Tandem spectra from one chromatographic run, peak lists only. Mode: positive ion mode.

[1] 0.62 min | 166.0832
mz = 77.0230 78.0299 79.0394 91.0412 93.0556 95.0383 102.0337 103.0435 104.0468 105.0342 107.0458 118.0564 119.0677 120.0734 121.0759
Abundance = 12 4 8 23 9 21 5 100 17 15 2 5 4 88 11

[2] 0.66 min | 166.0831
mz = 77.0216 78.0247 79.0374 91.0420 93.0567 94.0562 95.0360 103.0432 104.0446 105.0361 106.0362 118.0539 119.0599 120.0721 121.0755
Abundance = 12 3 3 12 10 2 17 100 9 13 2 3 4 71 10

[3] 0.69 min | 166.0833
mz = 77.0225 79.0367 91.0402 93.0598 95.0359 102.0355 103.0425 104.0446 105.0335 118.0546 119.0659 120.0717 121.0725
Abundance = 9 7 18 5 17 5 100 6 18 2 9 65 7

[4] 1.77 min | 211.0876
mz = 84.9459 107.0324 115.0794 120.0489 146.9656 154.0663 156.0667 157.0876 166.0565 167.0437 168.0628 168.1392 169.0662 170.0727 182.0798 183.0902 184.0905 194.1100 196.0600 197.0638 211.0837
Abundance = 8 7 5 7 4 7 4 7 4 6 50 6 22 5 7 43 7 4 49 9 100

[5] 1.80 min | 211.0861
mz = 137.0612 141.0452 144.0744 155.0491 166.0607 168.0629 169.0654 170.0479 182.0796 183.0869 183.1503 184.0919 192.0591 194.0835 196.0589 196.1850 197.0633 198.0644 211.0832
Abundance = 5 6 3 5 5 71 16 5 13 42 3 8 6 4 53 5 14 5 100

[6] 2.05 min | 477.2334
mz = 70.0475 102.0465 150.0477 151.0532 157.0901 167.0767 168.0611 183.1412 185.0865 197.1324 203.0563 214.0507 217.1172 228.1387 229.1513 230.1492 235.0677 237.1186 249.0975 272.1626 378.1286 387.7649
Abundance = 11 9 13 49 16 9 17 26 29 9 9 48 11 15 100 11 10 25 16 9 19 11

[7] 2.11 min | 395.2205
mz = 70.0478 84.0300 86.0839 110.0618 120.0731 155.0857 181.0928 217.1157 221.0998 225.1354 235.1165 248.1185 249.0968 266.1244 267.1258 302.1568 314.1766 328.1438 334.1896 339.2087 345.1678 363.1804
Abundance = 10 7 11 100 8 64 7 57 25 9 10 10 51 77 10 8 12 10 9 9 11 27

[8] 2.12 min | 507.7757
mz = 155.0873 180.1105 191.0742 217.1161 218.1131 235.1190 237.1149 266.1287 267.1208 273.1572 314.1706 315.1701 327.1542 328.1837 332.8858 345.1712 346.1573 363.1747 446.2087 473.2237 474.2107 491.2354
Abundance = 16 16 13 100 17 28 17 26 12 12 47 13 15 28 12 23 15 31 14 14 52 13

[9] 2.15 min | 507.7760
mz = 110.0622 155.0849 181.0946 199.1065 208.1070 217.1174 218.1218 235.1158 237.1153 266.1236 314.1720 318.1572 345.1689 346.1562 363.1801 364.1762 446.2133 473.2248 474.2125 476.2639 491.2381 492.2410
Abundance = 24 16 11 10 10 100 11 12 11 31 56 11 21 29 34 10 14 9 45 9 9 9

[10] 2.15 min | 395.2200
mz = 70.0472 110.0605 155.0870 156.0849 183.1422 208.1036 209.0944 211.1423 217.1156 218.1116 220.1165 221.1032 235.1242 246.1124 249.0956 266.1230 300.1433 314.1749 322.1701 345.1681 363.1722 364.1786
Abundance = 14 71 43 10 9 25 19 15 65 11 18 25 21 9 59 100 16 10 9 10 14 11

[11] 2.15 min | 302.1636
mz = 70.0469 84.0277 98.0477 130.0415 132.0996 136.0693 137.0691 146.0557 147.0682 167.1185 169.1287 197.1297 204.1394 215.1118 219.1129 227.1021 233.1292 236.1391 244.1275 261.1206 286.1997 291.0946
Abundance = 32 39 23 20 17 79 23 14 63 24 100 62 16 33 12 49 85 17 53 13 16 13

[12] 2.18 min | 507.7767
mz = 70.0514 110.0597 181.0911 191.0793 208.1028 211.1302 217.1154 235.1134 237.1103 238.1253 246.1237 249.1013 266.1225 276.1057 314.1697 315.1688 345.1602 346.1533 363.1846 473.2224 474.2099 491.2368
Abundance = 21 23 16 23 13 11 100 32 16 11 13 14 23 10 69 14 24 24 42 20 32 18

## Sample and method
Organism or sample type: Pseudomonas aeruginosa
Acquired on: microTOF LC
Sample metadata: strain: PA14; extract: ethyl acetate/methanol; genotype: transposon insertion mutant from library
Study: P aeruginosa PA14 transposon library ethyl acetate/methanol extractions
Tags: proteomics
